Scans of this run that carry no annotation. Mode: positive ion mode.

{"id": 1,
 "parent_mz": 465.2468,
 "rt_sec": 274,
 "masses": [92.0601, 95.0503, 113.0612, 121.0993, 152.0836, 161.1378, 281.1404, 288.0782, 291.1615, 295.1949, 317.2158, 339.1773, 411.2455, 447.2664, 462.2431, 463.2203, 463.2651, 465.2456],
 "heights": [0.19, 0.19, 0.22, 0.19, 0.19, 0.18, 0.19, 0.22, 0.20, 0.26, 0.18, 0.19, 0.25, 0.24, 0.21, 0.45, 0.91, 1.00]}

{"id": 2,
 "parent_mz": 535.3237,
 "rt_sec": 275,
 "masses": [179.1064, 213.1161, 227.1272, 245.1356, 263.1644, 309.2094, 345.1853, 350.2030, 355.2011, 373.2025, 419.2394, 426.2283, 429.2867, 515.2919, 517.3190, 518.3111, 533.3086, 535.3228],
 "heights": [0.12, 0.11, 0.10, 0.09, 0.09, 0.09, 0.13, 0.10, 0.09, 0.10, 0.14, 0.09, 0.09, 0.09, 0.11, 0.09, 0.89, 1.00]}

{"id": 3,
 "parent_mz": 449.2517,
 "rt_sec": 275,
 "masses": [125.0954, 149.0239, 183.1033, 193.0811, 193.1199, 227.1271, 233.0806, 237.0793, 241.1430, 249.1223, 318.1740, 429.2490, 430.2559, 432.2515, 433.2713, 447.2227, 447.2698, 449.2543],
 "heights": [0.13, 0.15, 0.19, 0.13, 0.15, 0.15, 0.15, 0.16, 0.34, 0.16, 0.13, 0.33, 0.14, 0.13, 0.15, 0.30, 0.45, 1.00]}

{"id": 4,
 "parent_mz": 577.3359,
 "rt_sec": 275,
 "masses": [125.0935, 137.0613, 167.0717, 174.0954, 188.1166, 191.1060, 227.1282, 231.1259, 274.1823, 303.1983, 310.2060, 363.2185, 386.2097, 444.2183, 461.2450, 559.3107, 575.3214, 577.3347],
 "heights": [0.15, 0.22, 0.18, 0.14, 0.14, 0.16, 0.28, 0.28, 0.14, 0.16, 0.15, 0.18, 0.20, 0.14, 0.19, 0.28, 0.68, 1.00]}

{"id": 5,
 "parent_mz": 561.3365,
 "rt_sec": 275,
 "masses": [121.0667, 143.1049, 159.0783, 169.0901, 183.1366, 189.1130, 296.1859, 333.2028, 353.1059, 361.2378, 373.2517, 447.2760, 509.3137, 510.3155, 527.3105, 527.3408, 559.3231, 561.3411],
 "heights": [0.19, 0.43, 0.18, 0.29, 0.26, 0.20, 0.18, 0.23, 0.19, 0.25, 0.19, 0.21, 0.23, 0.20, 0.41, 0.28, 0.43, 1.00]}

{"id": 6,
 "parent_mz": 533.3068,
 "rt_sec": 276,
 "masses": [123.0422, 143.0677, 151.0779, 157.0879, 162.1101, 235.1357, 245.1408, 321.2032, 333.2100, 335.1785, 375.2278, 394.2406, 405.2280, 419.2426, 518.3336, 531.2878, 531.3600, 533.3100],
 "heights": [0.10, 0.09, 0.07, 0.08, 0.07, 0.07, 0.09, 0.08, 0.16, 0.07, 0.08, 0.09, 0.08, 0.13, 0.07, 0.28, 0.11, 1.00]}

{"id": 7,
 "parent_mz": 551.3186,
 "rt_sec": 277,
 "masses": [123.0426, 165.0906, 179.1134, 189.1275, 209.0804, 227.1347, 249.1204, 251.1499, 263.1281, 337.1545, 365.1859, 378.1984, 381.1953, 548.3140, 549.1915, 549.3022, 549.3781, 551.3175],
 "heights": [0.25, 0.20, 0.17, 0.15, 0.17, 0.15, 0.13, 0.13, 0.13, 0.13, 0.14, 0.18, 0.19, 0.15, 0.18, 0.69, 0.27, 1.00]}

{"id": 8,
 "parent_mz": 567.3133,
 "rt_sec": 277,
 "masses": [124.0487, 175.0796, 179.1036, 251.1233, 293.1377, 312.0999, 337.1062, 339.1260, 389.2405, 391.2776, 405.2078, 533.3433, 549.3370, 564.3527, 565.1919, 565.2997, 565.3569, 567.3088],
 "heights": [0.14, 0.16, 0.14, 0.78, 0.17, 0.14, 0.18, 0.32, 0.17, 0.18, 0.16, 0.16, 0.18, 0.17, 0.20, 0.31, 0.61, 1.00]}

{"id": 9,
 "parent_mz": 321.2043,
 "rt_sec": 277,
 "masses": [87.0458, 97.0651, 111.0775, 115.1144, 119.0847, 162.9898, 163.1159, 166.0522, 168.1430, 177.0947, 177.1282, 195.1060, 204.1471, 225.0829, 255.1101, 304.2019, 305.2192, 319.1659],
 "heights": [0.72, 0.54, 0.79, 0.60, 0.68, 0.50, 0.64, 0.69, 0.50, 0.50, 0.67, 0.60, 0.58, 0.59, 0.66, 0.50, 0.70, 1.00]}

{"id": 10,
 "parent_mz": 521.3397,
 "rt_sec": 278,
 "masses": [129.0957, 155.1091, 213.1263, 215.1420, 223.0989, 225.1498, 245.1210, 251.1689, 277.1720, 305.0936, 322.0784, 373.2215, 485.3184, 501.3288, 503.3462, 507.4919, 519.3279, 521.3431],
 "heights": [0.08, 0.07, 0.07, 0.06, 0.09, 0.07, 0.08, 0.08, 0.06, 0.06, 0.07, 0.07, 0.07, 0.11, 0.08, 0.07, 0.67, 1.00]}

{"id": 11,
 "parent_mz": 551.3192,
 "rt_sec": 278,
 "masses": [99.0464, 107.0885, 111.0813, 139.1117, 162.1073, 167.1147, 195.1208, 211.1303, 319.1832, 329.1045, 335.1949, 416.2386, 419.2418, 493.2760, 549.3022, 549.3420, 549.3796, 551.3199],
 "heights": [0.26, 0.20, 0.29, 0.25, 0.22, 0.20, 0.21, 0.25, 0.27, 0.20, 0.20, 0.30, 0.22, 0.26, 1.00, 0.27, 0.96, 0.92]}

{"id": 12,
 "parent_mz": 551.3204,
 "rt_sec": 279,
 "masses": [93.0695, 142.0809, 163.0803, 167.0725, 221.1217, 251.1272, 265.1391, 291.1523, 295.1721, 335.1807, 335.2013, 364.1778, 533.2901, 535.3266, 548.3727, 549.2981, 549.3818, 551.3181],
 "heights": [0.21, 0.17, 0.17, 0.42, 0.17, 0.43, 0.19, 0.18, 0.19, 0.29, 0.27, 0.16, 0.21, 0.18, 0.24, 1.00, 0.64, 0.92]}

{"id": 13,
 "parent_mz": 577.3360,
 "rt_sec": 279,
 "masses": [95.0473, 201.1604, 249.1451, 277.1817, 280.1673, 293.1402, 304.2138, 305.1810, 307.1679, 337.1029, 337.2144, 364.2186, 403.2150, 445.2950, 531.2906, 539.2822, 575.2927, 575.3262],
 "heights": [0.28, 0.28, 0.48, 0.30, 0.27, 0.29, 0.29, 0.37, 0.29, 0.30, 0.34, 0.29, 0.28, 0.48, 0.27, 0.31, 0.51, 1.00]}

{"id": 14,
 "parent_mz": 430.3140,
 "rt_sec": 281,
 "masses": [99.0456, 118.0878, 125.0956, 191.1504, 205.1645, 213.1307, 221.1638, 227.1222, 235.2055, 259.1536, 275.2332, 296.2238, 331.1941, 335.1858, 378.2850, 393.2640, 395.2795, 396.2857],
 "heights": [0.31, 0.32, 0.34, 0.45, 0.38, 0.33, 0.36, 0.44, 0.28, 0.31, 0.27, 0.28, 0.41, 0.32, 0.56, 0.33, 1.00, 0.40]}

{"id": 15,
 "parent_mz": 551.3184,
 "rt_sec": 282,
 "masses": [155.1029, 165.0938, 167.0706, 175.1521, 183.1051, 202.1545, 251.1322, 263.1248, 279.1658, 335.1836, 349.1979, 533.3547, 535.3223, 548.3295, 549.2752, 549.3088, 549.3757, 551.3152],
 "heights": [0.13, 0.13, 0.20, 0.16, 0.16, 0.21, 0.22, 0.16, 0.15, 0.19, 0.26, 0.15, 0.16, 0.16, 0.22, 0.21, 0.17, 1.00]}

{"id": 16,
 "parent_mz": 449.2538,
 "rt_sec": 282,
 "masses": [99.0788, 106.0790, 111.0820, 135.0461, 151.1159, 175.1177, 187.1342, 191.0934, 233.1104, 256.1447, 261.1731, 263.1650, 283.1636, 391.2256, 433.2542, 447.2345, 447.2765, 449.2477],
 "heights": [0.13, 0.12, 0.17, 0.13, 0.16, 0.15, 0.17, 0.13, 0.20, 0.13, 0.21, 0.13, 0.17, 0.12, 0.14, 0.52, 0.19, 1.00]}

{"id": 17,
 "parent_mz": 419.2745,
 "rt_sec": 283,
 "masses": [107.0844, 139.1173, 145.1053, 147.1178, 168.0706, 179.0745, 184.1263, 191.0667, 227.1302, 303.1602, 304.1765, 367.1199, 399.2503, 400.2451, 401.2659, 417.2084, 417.2612, 419.2713],
 "heights": [0.08, 0.08, 0.08, 0.09, 0.09, 0.08, 0.10, 0.14, 0.18, 0.09, 0.08, 0.10, 0.09, 0.09, 0.10, 0.16, 0.15, 1.00]}

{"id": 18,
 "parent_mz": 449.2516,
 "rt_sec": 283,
 "masses": [95.0478, 95.0879, 99.0398, 109.0650, 177.0158, 181.1222, 243.0848, 261.0826, 286.0671, 320.1849, 325.2285, 327.2233, 349.2520, 368.2898, 429.1890, 447.2360, 447.2695, 449.2488],
 "heights": [0.29, 0.32, 0.25, 0.25, 0.25, 0.28, 0.25, 0.28, 0.26, 0.28, 0.23, 0.25, 0.26, 0.23, 0.30, 0.39, 1.00, 0.72]}

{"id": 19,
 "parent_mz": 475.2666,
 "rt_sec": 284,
 "masses": [101.0663, 127.0744, 133.1034, 143.1092, 169.0884, 192.1114, 220.0987, 231.1633, 247.1344, 257.1464, 266.1393, 289.1779, 421.3027, 441.2537, 456.2581, 459.3099, 473.2772, 475.2611],
 "heights": [0.16, 0.17, 0.16, 0.16, 0.21, 0.19, 0.18, 0.16, 0.28, 0.18, 0.16, 0.18, 0.21, 0.25, 0.18, 0.17, 0.44, 1.00]}

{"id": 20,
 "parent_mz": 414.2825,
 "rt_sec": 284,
 "masses": [155.0759, 167.0387, 169.1543, 171.1067, 200.1680, 204.1848, 205.1580, 209.1137, 265.0988, 301.0997, 305.1682, 307.1870, 321.2003, 335.2193, 379.2859, 381.2279, 395.1457, 399.2321],
 "heights": [0.69, 0.71, 0.73, 0.74, 0.74, 0.89, 0.86, 0.77, 0.71, 0.69, 0.69, 0.73, 0.80, 0.74, 1.00, 0.77, 0.83, 0.81]}

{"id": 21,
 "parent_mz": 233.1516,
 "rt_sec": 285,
 "masses": [87.0441, 119.0858, 147.1145, 149.1152, 173.1279, 187.0651, 189.0523, 191.1229, 215.0874, 217.1481, 233.1520],
 "heights": [0.17, 0.20, 0.16, 0.10, 0.23, 0.09, 0.17, 0.13, 0.20, 0.07, 1.00]}

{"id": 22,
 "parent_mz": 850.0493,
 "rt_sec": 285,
 "masses": [151.1507, 237.1293, 253.1220, 265.1475, 291.1716, 319.9428, 325.1088, 325.1388, 328.1392, 375.1891, 437.2654, 465.2584, 503.2834, 523.9513, 655.9777, 808.0096, 809.0010, 850.0492],
 "heights": [0.08, 0.07, 0.07, 0.09, 0.09, 0.08, 0.08, 0.10, 0.09, 0.08, 0.07, 0.10, 0.07, 0.11, 0.08, 1.00, 0.19, 0.27]}

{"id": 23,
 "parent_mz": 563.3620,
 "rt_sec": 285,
 "masses": [162.0704, 183.1007, 185.0842, 201.1237, 227.1312, 228.1279, 235.1313, 295.1923, 319.1887, 371.1478, 372.1563, 397.2266, 399.2392, 416.2299, 489.2672, 561.2628, 561.3378, 563.3625],
 "heights": [0.15, 0.15, 0.16, 0.19, 0.30, 0.20, 0.21, 0.16, 0.16, 0.28, 0.15, 0.18, 0.15, 0.19, 0.20, 0.16, 0.69, 1.00]}

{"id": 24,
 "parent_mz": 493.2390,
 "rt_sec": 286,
 "masses": [127.1093, 129.0552, 175.1101, 181.1235, 209.1523, 231.0963, 237.1036, 247.1758, 273.1835, 285.1412, 294.1642, 319.1881, 377.2306, 473.2993, 477.3253, 491.2555, 491.2969, 493.2387],
 "heights": [0.07, 0.08, 0.07, 0.07, 0.08, 0.07, 0.08, 0.08, 0.09, 0.07, 0.08, 0.10, 0.08, 0.08, 0.16, 0.21, 0.24, 1.00]}

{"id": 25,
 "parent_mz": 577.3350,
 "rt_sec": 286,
 "masses": [143.1023, 161.0654, 189.1366, 232.1311, 249.1091, 273.1865, 335.1859, 362.2928, 378.2050, 391.1427, 415.2322, 437.2584, 465.2700, 505.2772, 521.3151, 543.3066, 575.3197, 577.3337],
 "heights": [0.13, 0.15, 0.16, 0.14, 0.13, 0.13, 0.23, 0.16, 0.13, 0.14, 0.17, 0.25, 0.15, 0.15, 0.27, 0.14, 0.44, 1.00]}

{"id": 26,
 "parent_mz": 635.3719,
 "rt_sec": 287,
 "masses": [95.0868, 167.0690, 227.1373, 249.1511, 291.2049, 308.1379, 333.2025, 336.2271, 375.2386, 387.2311, 407.2452, 419.2277, 461.2343, 503.2814, 615.3333, 632.3484, 633.3348, 635.3735],
 "heights": [0.24, 0.20, 0.25, 0.33, 0.20, 0.20, 0.24, 0.27, 0.22, 0.29, 0.23, 0.28, 0.21, 0.20, 0.26, 0.38, 0.86, 1.00]}

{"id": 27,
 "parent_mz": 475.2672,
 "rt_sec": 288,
 "masses": [99.0432, 137.0598, 143.0888, 183.0987, 195.1086, 207.1338, 219.1369, 228.1086, 239.0772, 267.1553, 277.1714, 293.1791, 321.1636, 421.2904, 455.2785, 457.2695, 473.2550, 475.2639],
 "heights": [0.20, 0.13, 0.17, 0.18, 0.17, 0.17, 0.13, 0.13, 0.17, 0.15, 0.14, 0.16, 0.15, 0.13, 0.16, 0.17, 0.45, 1.00]}

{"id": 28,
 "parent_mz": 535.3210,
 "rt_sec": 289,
 "masses": [99.0423, 100.0528, 135.1139, 165.0878, 168.1084, 237.1180, 245.1439, 249.1410, 291.1689, 307.1524, 335.1860, 378.2358, 393.2295, 419.2342, 477.3038, 501.3064, 533.3058, 535.3220],
 "heights": [0.07, 0.09, 0.08, 0.19, 0.10, 0.10, 0.07, 0.08, 0.10, 0.08, 0.07, 0.07, 0.11, 0.14, 0.12, 0.08, 0.50, 1.00]}

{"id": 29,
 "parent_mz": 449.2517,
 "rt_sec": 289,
 "masses": [107.0465, 113.0594, 117.0658, 137.0576, 203.1886, 233.1130, 239.1901, 245.1362, 271.0644, 291.1586, 327.1433, 335.2198, 347.1582, 351.2231, 385.2692, 441.2878, 447.2401, 449.2567],
 "heights": [0.22, 0.24, 0.23, 0.19, 0.22, 0.19, 0.23, 0.22, 0.23, 0.28, 0.24, 0.18, 0.20, 0.27, 0.20, 0.20, 0.50, 1.00]}

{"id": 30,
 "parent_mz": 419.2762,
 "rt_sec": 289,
 "masses": [95.0473, 101.0549, 167.0715, 171.1214, 179.1471, 183.1460, 227.1248, 237.1132, 245.0734, 259.1730, 263.1707, 350.1079, 367.0862, 384.2180, 401.2726, 403.2513, 417.2552, 419.2732],
 "heights": [0.08, 0.08, 0.10, 0.07, 0.08, 0.11, 0.09, 0.07, 0.07, 0.09, 0.14, 0.12, 0.08, 0.07, 0.07, 0.10, 0.45, 1.00]}

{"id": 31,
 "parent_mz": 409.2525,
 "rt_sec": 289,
 "masses": [99.0419, 101.0592, 109.0699, 119.0844, 180.1127, 205.1607, 219.0523, 223.1327, 235.1357, 249.1850, 265.1335, 275.1687, 275.1986, 283.1517, 391.2130, 393.2671, 407.2380, 409.2544],
 "heights": [0.16, 0.15, 0.15, 0.19, 0.14, 0.16, 0.14, 0.17, 0.15, 0.18, 0.23, 0.15, 0.14, 0.18, 0.14, 0.17, 0.34, 1.00]}

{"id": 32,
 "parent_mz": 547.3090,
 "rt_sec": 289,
 "masses": [121.0657, 123.0821, 167.0701, 175.1087, 227.1143, 227.1362, 233.0789, 249.1446, 261.1409, 303.1516, 319.1871, 372.1372, 415.2268, 489.2582, 511.3049, 513.2874, 545.2484, 545.3311],
 "heights": [0.33, 0.28, 0.23, 0.21, 0.22, 0.21, 0.20, 0.24, 0.22, 0.20, 0.23, 0.22, 0.19, 0.30, 0.25, 0.26, 0.20, 1.00]}

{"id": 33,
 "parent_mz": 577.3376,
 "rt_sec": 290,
 "masses": [143.0885, 170.1168, 189.0855, 209.1130, 227.1249, 233.1038, 254.1499, 319.1130, 331.1568, 336.1068, 361.2359, 385.2173, 405.2281, 437.2480, 463.2773, 557.3029, 559.3529, 575.3297],
 "heights": [0.23, 0.27, 0.22, 0.38, 0.25, 0.23, 0.27, 0.28, 0.26, 0.23, 0.25, 0.31, 0.27, 0.41, 0.25, 0.49, 0.24, 1.00]}

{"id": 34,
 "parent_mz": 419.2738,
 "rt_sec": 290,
 "masses": [109.1049, 143.1098, 167.1113, 176.1108, 183.0988, 195.1431, 207.1031, 219.1775, 227.1283, 229.1488, 235.1295, 245.1384, 293.1429, 361.2082, 383.2335, 403.2419, 417.2528, 419.2764],
 "heights": [0.13, 0.08, 0.10, 0.08, 0.08, 0.08, 0.07, 0.08, 0.12, 0.14, 0.08, 0.12, 0.07, 0.08, 0.09, 0.10, 0.24, 1.00]}

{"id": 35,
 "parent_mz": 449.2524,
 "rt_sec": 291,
 "masses": [99.0434, 143.1142, 144.9963, 145.1010, 158.1100, 175.1526, 183.1032, 183.1404, 223.1286, 263.0700, 275.1256, 275.1967, 291.1594, 292.1592, 391.2018, 429.2619, 433.2845, 447.2554],
 "heights": [0.85, 0.46, 0.52, 0.48, 0.62, 0.49, 0.48, 0.69, 0.81, 0.52, 0.58, 0.52, 0.73, 0.55, 0.50, 0.85, 0.60, 1.00]}

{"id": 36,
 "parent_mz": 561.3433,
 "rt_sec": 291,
 "masses": [125.0991, 174.1371, 207.1050, 209.1557, 247.1384, 249.1934, 267.1611, 335.2164, 345.1745, 345.2041, 387.2425, 447.2641, 505.3174, 523.3256, 545.3429, 550.2211, 559.3234, 561.3393],
 "heights": [0.19, 0.09, 0.09, 0.12, 0.09, 0.09, 0.10, 0.12, 0.09, 0.09, 0.10, 0.13, 0.11, 0.09, 0.10, 0.10, 0.49, 1.00]}

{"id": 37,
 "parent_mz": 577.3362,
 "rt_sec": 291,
 "masses": [81.0620, 125.0985, 207.1456, 217.1160, 227.1646, 308.1216, 321.1697, 335.1812, 461.2473, 478.2913, 558.3503, 559.3222, 561.3485, 574.3170, 575.2654, 575.3281, 575.3555, 577.3357],
 "heights": [0.13, 0.19, 0.17, 0.16, 0.19, 0.13, 0.20, 0.27, 0.18, 0.16, 0.15, 0.19, 0.15, 0.18, 0.13, 0.36, 0.32, 1.00]}

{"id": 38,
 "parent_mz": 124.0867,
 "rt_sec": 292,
 "masses": [123.1152, 124.0871],
 "heights": [0.13, 1.00]}

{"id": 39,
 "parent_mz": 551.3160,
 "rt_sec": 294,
 "masses": [99.0406, 99.0774, 115.9590, 127.0765, 166.0909, 183.0964, 185.0990, 191.0698, 217.1478, 227.1230, 291.1623, 309.1727, 375.1402, 389.1810, 548.3517, 549.3138, 549.3791, 551.3150],
 "heights": [0.16, 0.14, 0.22, 0.25, 0.21, 0.16, 0.17, 0.14, 0.13, 0.15, 0.17, 0.18, 0.16, 0.14, 0.25, 0.42, 0.95, 1.00]}

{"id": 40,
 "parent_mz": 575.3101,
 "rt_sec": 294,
 "masses": [125.0974, 171.1049, 174.1367, 189.1141, 199.0961, 213.1190, 227.1276, 245.1396, 277.1400, 387.2079, 397.2206, 415.2294, 543.3121, 557.2905, 558.3220, 572.3018, 573.3069, 575.3187],
 "heights": [0.19, 0.19, 0.13, 0.26, 0.26, 0.32, 0.68, 0.13, 0.16, 0.35, 0.41, 0.23, 0.16, 0.33, 0.18, 0.16, 0.44, 1.00]}

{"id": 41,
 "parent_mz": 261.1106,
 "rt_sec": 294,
 "masses": [97.1078, 134.1064, 161.1289, 175.0172, 206.7562, 207.1343, 241.1589, 243.1642, 245.1100, 259.1080, 259.2001, 261.1076],
 "heights": [0.07, 0.08, 0.07, 0.13, 0.03, 0.07, 0.10, 0.10, 0.09, 0.06, 0.12, 1.00]}

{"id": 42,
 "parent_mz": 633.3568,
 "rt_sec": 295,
 "masses": [183.1361, 207.1023, 217.1234, 227.1281, 245.1352, 320.2370, 335.2235, 405.1831, 405.2286, 407.2748, 417.2396, 419.2392, 476.3076, 595.3799, 615.3334, 631.3024, 631.3546, 633.3542],
 "heights": [0.16, 0.17, 0.22, 0.50, 0.20, 0.16, 0.18, 0.17, 0.20, 0.17, 0.18, 0.28, 0.16, 0.16, 0.17, 0.18, 0.37, 1.00]}

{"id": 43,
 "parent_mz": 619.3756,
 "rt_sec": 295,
 "masses": [104.1092, 187.1338, 191.1031, 191.1427, 209.1482, 267.1628, 291.1543, 333.2014, 335.1839, 347.1875, 367.2090, 391.2007, 461.2350, 540.0034, 559.3154, 616.3846, 617.3593, 619.3821],
 "heights": [0.10, 0.18, 0.11, 0.10, 0.12, 0.13, 0.11, 0.14, 0.11, 0.12, 0.11, 0.10, 0.11, 0.15, 0.11, 0.11, 0.64, 1.00]}

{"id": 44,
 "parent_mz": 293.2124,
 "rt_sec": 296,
 "masses": [97.0652, 133.0854, 137.0605, 147.1160, 171.1038, 188.1187, 209.1168, 223.1310, 225.1475, 251.1228, 253.1499, 266.1751, 276.2018, 277.2309, 291.1510, 291.1923, 291.2675, 293.2157],
 "heights": [0.24, 0.25, 0.20, 0.22, 0.22, 0.21, 0.23, 0.24, 0.22, 0.31, 0.32, 0.24, 0.30, 0.43, 0.23, 0.28, 0.20, 1.00]}

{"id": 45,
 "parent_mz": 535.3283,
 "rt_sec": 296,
 "masses": [104.1065, 189.0967, 203.1507, 245.1552, 251.1234, 261.1467, 291.1606, 307.1545, 315.2021, 327.2015, 351.1819, 417.2578, 421.1906, 533.2174, 533.2610, 533.3036, 533.3619, 535.3219],
 "heights": [0.17, 0.12, 0.10, 0.10, 0.10, 0.11, 0.15, 0.17, 0.11, 0.16, 0.10, 0.12, 0.12, 0.17, 0.22, 0.52, 0.30, 1.00]}

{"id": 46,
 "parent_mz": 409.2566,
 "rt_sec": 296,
 "masses": [97.0303, 123.0405, 127.0839, 135.0834, 143.0910, 143.1084, 167.1127, 173.0983, 175.1122, 184.1299, 197.1189, 209.0972, 210.1317, 265.1443, 277.1508, 372.2212, 407.2383, 409.2573],
 "heights": [0.09, 0.08, 0.09, 0.07, 0.07, 0.11, 0.11, 0.07, 0.10, 0.08, 0.07, 0.07, 0.09, 0.07, 0.16, 0.09, 0.13, 1.00]}

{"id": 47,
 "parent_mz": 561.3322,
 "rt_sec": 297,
 "masses": [213.1129, 227.1282, 228.1286, 231.1239, 245.1393, 355.2126, 369.2296, 373.2217, 387.2410, 388.2432, 401.2141, 415.2305, 525.3062, 526.3085, 543.3164, 544.3210, 559.3300, 561.3391],
 "heights": [0.32, 0.49, 0.15, 0.16, 0.21, 0.44, 0.35, 0.77, 0.57, 0.15, 0.40, 0.27, 0.59, 0.16, 0.97, 0.46, 0.39, 1.00]}

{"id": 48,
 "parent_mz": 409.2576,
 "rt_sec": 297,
 "masses": [121.0627, 145.1063, 152.1096, 161.1297, 186.0751, 192.1712, 205.1235, 223.1714, 235.1393, 251.1160, 298.1413, 369.1385, 389.2385, 389.2818, 393.2606, 394.2761, 407.2487, 409.2580],
 "heights": [0.05, 0.06, 0.05, 0.05, 0.06, 0.05, 0.05, 0.04, 0.05, 0.05, 0.06, 0.05, 0.06, 0.05, 0.05, 0.07, 0.16, 1.00]}

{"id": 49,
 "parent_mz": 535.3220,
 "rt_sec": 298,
 "masses": [127.1110, 181.1257, 193.1204, 211.0934, 233.1164, 251.1307, 263.1388, 277.1785, 279.1538, 380.2444, 483.3207, 517.2717, 517.3077, 532.3346, 532.3800, 533.2980, 533.3782, 535.3245],
 "heights": [0.10, 0.11, 0.12, 0.09, 0.10, 0.13, 0.09, 0.10, 0.13, 0.10, 0.09, 0.09, 0.14, 0.10, 0.10, 0.62, 0.19, 1.00]}

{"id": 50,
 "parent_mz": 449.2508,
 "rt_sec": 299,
 "masses": [99.0423, 99.0802, 176.0785, 177.0572, 177.1290, 179.1091, 193.1281, 245.1447, 259.0692, 259.1619, 262.1549, 277.2110, 292.2347, 337.1014, 415.2923, 447.2340, 447.2771, 449.2529],
 "heights": [0.14, 0.11, 0.10, 0.13, 0.10, 0.13, 0.10, 0.10, 0.11, 0.10, 0.17, 0.10, 0.10, 0.11, 0.10, 0.24, 0.33, 1.00]}

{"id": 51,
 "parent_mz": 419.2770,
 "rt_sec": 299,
 "masses": [95.0881, 105.0863, 149.0206, 171.1371, 181.1227, 187.0986, 201.1454, 207.1769, 235.1352, 275.1324, 336.1818, 347.1768, 399.2591, 401.2673, 417.1513, 417.2164, 417.2613, 419.2759],
 "heights": [0.05, 0.04, 0.04, 0.10, 0.04, 0.05, 0.05, 0.06, 0.05, 0.04, 0.04, 0.04, 0.04, 0.06, 0.04, 0.04, 0.12, 1.00]}

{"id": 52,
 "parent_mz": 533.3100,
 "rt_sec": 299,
 "masses": [127.1153, 184.0733, 194.1379, 195.0999, 279.1625, 307.1268, 329.1804, 347.2238, 365.1935, 417.2199, 431.2409, 433.9473, 445.2604, 489.2868, 530.2833, 531.2933, 531.3646, 533.3139],
 "heights": [0.14, 0.19, 0.10, 0.09, 0.10, 0.10, 0.12, 0.13, 0.15, 0.10, 0.12, 0.09, 0.15, 0.09, 0.14, 0.35, 0.14, 1.00]}

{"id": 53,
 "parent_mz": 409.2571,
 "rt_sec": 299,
 "masses": [96.0899, 119.0877, 171.1013, 174.1272, 194.1177, 198.1646, 215.1066, 227.0553, 257.0422, 284.0397, 291.1230, 292.2090, 377.1982, 385.1436, 407.1965, 407.2347, 407.2768, 409.2527],
 "heights": [0.43, 0.99, 0.46, 0.55, 0.51, 0.50, 0.54, 0.46, 0.61, 0.58, 0.43, 0.42, 0.50, 0.46, 0.44, 1.00, 0.62, 0.82]}

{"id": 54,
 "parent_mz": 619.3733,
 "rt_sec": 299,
 "masses": [161.0987, 245.1374, 287.9548, 331.9694, 337.1974, 370.2320, 401.2266, 459.0170, 459.2733, 491.2558, 540.0081, 564.3183, 571.3111, 583.3569, 601.3715, 617.3328, 617.3721, 619.3762],
 "heights": [0.16, 0.10, 0.11, 0.11, 0.10, 0.16, 0.10, 0.10, 0.14, 0.11, 0.19, 0.10, 0.11, 0.12, 0.16, 0.32, 0.35, 1.00]}

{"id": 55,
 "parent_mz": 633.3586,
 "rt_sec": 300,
 "masses": [165.0896, 227.1292, 228.1304, 351.2165, 397.2293, 399.2380, 400.2406, 407.2119, 415.2308, 427.2261, 445.2431, 446.2377, 471.2577, 569.3248, 595.3344, 615.3372, 631.3455, 633.3622],
 "heights": [0.25, 0.98, 0.23, 0.23, 0.24, 0.35, 0.29, 0.23, 0.65, 0.36, 0.54, 0.28, 0.27, 0.29, 0.32, 0.45, 0.85, 1.00]}

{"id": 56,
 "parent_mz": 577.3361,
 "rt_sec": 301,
 "masses": [177.0899, 183.1014, 208.1083, 228.1306, 252.1710, 262.1409, 267.1559, 331.1867, 349.1720, 359.2191, 364.2153, 377.2436, 385.2279, 403.2213, 413.2128, 575.3209, 575.3677, 577.3297],
 "heights": [0.10, 0.12, 0.17, 0.12, 0.12, 0.12, 0.15, 0.12, 0.14, 0.13, 0.13, 0.14, 0.20, 0.11, 0.17, 0.52, 0.26, 1.00]}

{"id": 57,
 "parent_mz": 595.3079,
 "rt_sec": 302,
 "masses": [99.0808, 123.0443, 143.1091, 177.0570, 197.1192, 201.1613, 261.1564, 277.1825, 293.1718, 323.1377, 377.2230, 383.1588, 393.1894, 435.2385, 555.4584, 592.3226, 593.3347, 595.3091],
 "heights": [0.10, 0.08, 0.08, 0.11, 0.08, 0.08, 0.08, 0.07, 0.11, 0.09, 0.11, 0.08, 0.08, 0.10, 0.07, 0.10, 0.37, 1.00]}

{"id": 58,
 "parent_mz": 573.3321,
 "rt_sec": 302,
 "masses": [95.0877, 99.0492, 175.1192, 193.1629, 226.1544, 227.1332, 245.1398, 251.1528, 331.1502, 337.1038, 383.2423, 413.2118, 537.3426, 554.3242, 555.3284, 557.3112, 570.3303, 573.3331],
 "heights": [0.50, 0.37, 0.38, 0.37, 0.41, 0.95, 0.56, 0.40, 0.42, 0.64, 0.59, 0.76, 0.56, 0.52, 1.00, 0.52, 0.47, 0.82]}

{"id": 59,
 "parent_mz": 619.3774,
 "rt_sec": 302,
 "masses": [127.1129, 165.0653, 227.1279, 256.1671, 290.9355, 291.1634, 291.1966, 296.2059, 309.1815, 333.2020, 377.2169, 445.3046, 455.2257, 503.3229, 561.3240, 616.3925, 617.3627, 619.3773],
 "heights": [0.13, 0.13, 0.26, 0.13, 0.14, 0.19, 0.16, 0.13, 0.15, 0.20, 0.13, 0.16, 0.17, 0.14, 0.14, 0.16, 0.53, 1.00]}

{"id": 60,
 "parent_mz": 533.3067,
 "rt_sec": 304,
 "masses": [97.1007, 150.1019, 174.0932, 175.0721, 191.1049, 247.1709, 251.1240, 260.1720, 279.1499, 290.1513, 291.1598, 433.2529, 453.3404, 515.2949, 531.2730, 531.2990, 531.3555, 533.3094],
 "heights": [0.12, 0.10, 0.10, 0.14, 0.19, 0.15, 0.13, 0.11, 0.13, 0.12, 0.10, 0.10, 0.11, 0.13, 0.20, 0.15, 0.18, 1.00]}

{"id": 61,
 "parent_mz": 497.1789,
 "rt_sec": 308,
 "masses": [123.0915, 189.1160, 209.0512, 231.1529, 232.1443, 233.0938, 247.1675, 267.1577, 279.1740, 293.2146, 361.2022, 382.1025, 461.2817, 477.3233, 479.2653, 479.3237, 495.2935, 497.1792],
 "heights": [0.05, 0.06, 0.06, 0.11, 0.06, 0.08, 0.08, 0.07, 0.06, 0.11, 0.07, 0.09, 0.06, 0.08, 0.09, 0.07, 0.10, 1.00]}

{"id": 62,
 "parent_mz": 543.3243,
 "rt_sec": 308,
 "masses": [85.0315, 95.0503, 130.1449, 143.1091, 165.0926, 167.1062, 171.1014, 209.1595, 225.1547, 233.0847, 279.2014, 303.1738, 327.2099, 351.1787, 375.2843, 489.3561, 540.3030, 541.3972],
 "heights": [0.66, 0.85, 0.55, 1.00, 0.58, 0.55, 0.63, 0.77, 0.76, 0.58, 0.77, 0.61, 0.57, 0.54, 0.53, 0.70, 0.69, 0.85]}

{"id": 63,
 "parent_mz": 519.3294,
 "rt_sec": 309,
 "masses": [161.9982, 165.1249, 173.0935, 215.0592, 233.0887, 251.1182, 265.1400, 291.2390, 301.1018, 337.1597, 363.2002, 467.3202, 471.1742, 501.3049, 502.3196, 517.2308, 517.3144, 519.3294],
 "heights": [0.07, 0.08, 0.07, 0.07, 0.10, 0.08, 0.08, 0.09, 0.09, 0.09, 0.09, 0.07, 0.09, 0.07, 0.09, 0.11, 0.63, 1.00]}

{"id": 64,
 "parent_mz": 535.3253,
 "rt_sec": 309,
 "masses": [109.0621, 143.0893, 181.0834, 183.0991, 193.1548, 251.1660, 295.1458, 308.1456, 319.1899, 323.1315, 324.1307, 337.1422, 391.2114, 517.3189, 533.2158, 533.3083, 533.3805, 535.3211],
 "heights": [0.15, 0.13, 0.17, 0.15, 0.14, 0.21, 0.15, 0.14, 0.31, 0.14, 0.15, 0.15, 0.15, 0.14, 1.00, 0.73, 0.47, 0.87]}

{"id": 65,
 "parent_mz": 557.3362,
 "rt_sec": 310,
 "masses": [133.0996, 135.1187, 141.0932, 143.1067, 160.0899, 198.0983, 199.1508, 203.1823, 211.1693, 227.1277, 251.1212, 275.2014, 347.2694, 367.2416, 523.3406, 539.2768, 539.3332, 540.3398],
 "heights": [0.60, 0.58, 0.66, 0.70, 0.62, 0.60, 1.00, 0.75, 0.59, 0.99, 0.69, 0.71, 0.64, 0.79, 0.60, 0.59, 0.75, 0.79]}

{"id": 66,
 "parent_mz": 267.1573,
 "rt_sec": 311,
 "masses": [95.0848, 107.0870, 125.0964, 126.0977, 155.1449, 195.1777, 221.1578, 230.0481, 251.1241, 259.0966, 264.2647, 265.1413, 267.1553],
 "heights": [0.10, 0.12, 0.16, 0.07, 0.07, 0.09, 0.06, 0.07, 0.10, 0.07, 0.03, 0.13, 1.00]}

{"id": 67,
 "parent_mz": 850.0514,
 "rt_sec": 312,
 "masses": [165.0898, 245.9374, 246.1322, 407.2681, 415.2151, 416.2083, 421.1870, 433.2773, 437.1949, 437.2495, 438.1961, 439.1911, 448.1744, 675.9617, 695.9830, 808.0023, 809.0163, 847.5159],
 "heights": [0.06, 0.07, 0.05, 0.06, 0.09, 0.09, 0.06, 0.06, 0.78, 0.06, 0.16, 0.08, 0.06, 0.10, 0.07, 1.00, 0.06, 0.08]}

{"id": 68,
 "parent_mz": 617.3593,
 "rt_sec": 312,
 "masses": [75.0429, 100.0868, 137.0951, 171.1087, 175.0958, 227.1222, 243.1599, 247.1380, 273.1526, 328.2209, 333.1769, 429.2531, 555.3229, 581.3263, 603.4074, 615.3366, 615.3910, 617.3676],
 "heights": [0.15, 0.15, 0.17, 0.23, 0.17, 0.25, 0.18, 0.22, 0.17, 0.15, 0.17, 0.33, 0.15, 0.29, 0.15, 0.48, 0.15, 1.00]}

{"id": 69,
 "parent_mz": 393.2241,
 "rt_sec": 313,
 "masses": [93.0668, 95.0825, 141.0933, 150.0267, 151.1200, 174.1297, 175.1083, 195.1306, 209.1202, 231.1170, 295.1250, 301.2119, 349.2085, 353.1119, 377.2770, 391.1706, 391.2245, 393.2297],
 "heights": [0.31, 0.23, 0.17, 0.23, 0.25, 0.19, 0.16, 0.22, 0.32, 0.19, 0.21, 0.18, 0.29, 0.17, 0.32, 0.18, 0.19, 1.00]}

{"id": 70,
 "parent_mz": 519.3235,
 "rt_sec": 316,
 "masses": [99.0777, 137.1040, 145.0930, 151.1163, 161.0954, 163.1094, 263.1944, 264.1978, 291.1556, 297.2180, 333.1898, 336.2240, 457.2918, 503.3509, 516.3348, 517.2771, 517.3120, 519.3278],
 "heights": [0.13, 0.10, 0.12, 0.14, 0.10, 0.11, 0.09, 0.09, 0.14, 0.09, 0.10, 0.14, 0.10, 0.11, 0.11, 0.19, 0.65, 1.00]}

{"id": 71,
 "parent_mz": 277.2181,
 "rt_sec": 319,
 "masses": [151.0817, 160.1140, 161.1376, 163.1175, 163.1487, 164.0759, 173.1335, 195.0390, 203.1031, 214.0247, 215.1464, 216.1007, 219.1570, 242.1969, 248.1568, 259.1695, 261.1861, 277.2219],
 "heights": [0.21, 0.22, 0.29, 0.25, 0.19, 0.15, 0.13, 0.16, 0.21, 0.18, 0.18, 0.18, 0.18, 0.25, 0.14, 0.19, 0.18, 1.00]}

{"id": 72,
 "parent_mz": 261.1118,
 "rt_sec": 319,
 "masses": [115.0714, 121.0987, 149.0978, 163.0779, 175.1423, 183.1372, 199.0984, 206.1142, 243.1420, 243.1714, 259.1641, 261.1119],
 "heights": [0.03, 0.09, 0.11, 0.04, 0.02, 0.05, 0.05, 0.05, 0.06, 0.05, 0.08, 1.00]}

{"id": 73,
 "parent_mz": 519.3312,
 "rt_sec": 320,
 "masses": [121.1058, 208.1359, 217.1556, 225.1535, 273.1836, 280.1921, 349.2077, 401.2583, 419.2387, 429.2766, 449.3260, 481.3055, 501.3313, 502.3065, 503.3372, 517.2613, 517.3111, 519.3298],
 "heights": [0.09, 0.07, 0.07, 0.07, 0.08, 0.07, 0.07, 0.07, 0.08, 0.07, 0.07, 0.10, 0.07, 0.10, 0.11, 0.10, 0.39, 1.00]}

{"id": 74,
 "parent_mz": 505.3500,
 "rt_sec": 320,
 "masses": [101.0617, 155.1083, 213.1145, 243.0872, 245.1606, 263.1602, 276.1996, 318.1787, 387.2452, 423.2727, 467.3164, 468.3060, 487.3333, 488.3105, 489.3132, 503.2950, 503.3334, 505.3425],
 "heights": [0.14, 0.14, 0.16, 0.16, 0.17, 0.15, 0.17, 0.18, 0.16, 0.15, 0.16, 0.16, 0.17, 0.17, 0.15, 0.86, 1.00, 0.83]}

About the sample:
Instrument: maXis
Study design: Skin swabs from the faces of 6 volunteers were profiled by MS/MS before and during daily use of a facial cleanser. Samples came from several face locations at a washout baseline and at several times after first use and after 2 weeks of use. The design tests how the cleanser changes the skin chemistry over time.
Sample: run type: blank
Study: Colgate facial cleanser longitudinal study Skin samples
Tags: Facial cleanser, skin, temporal
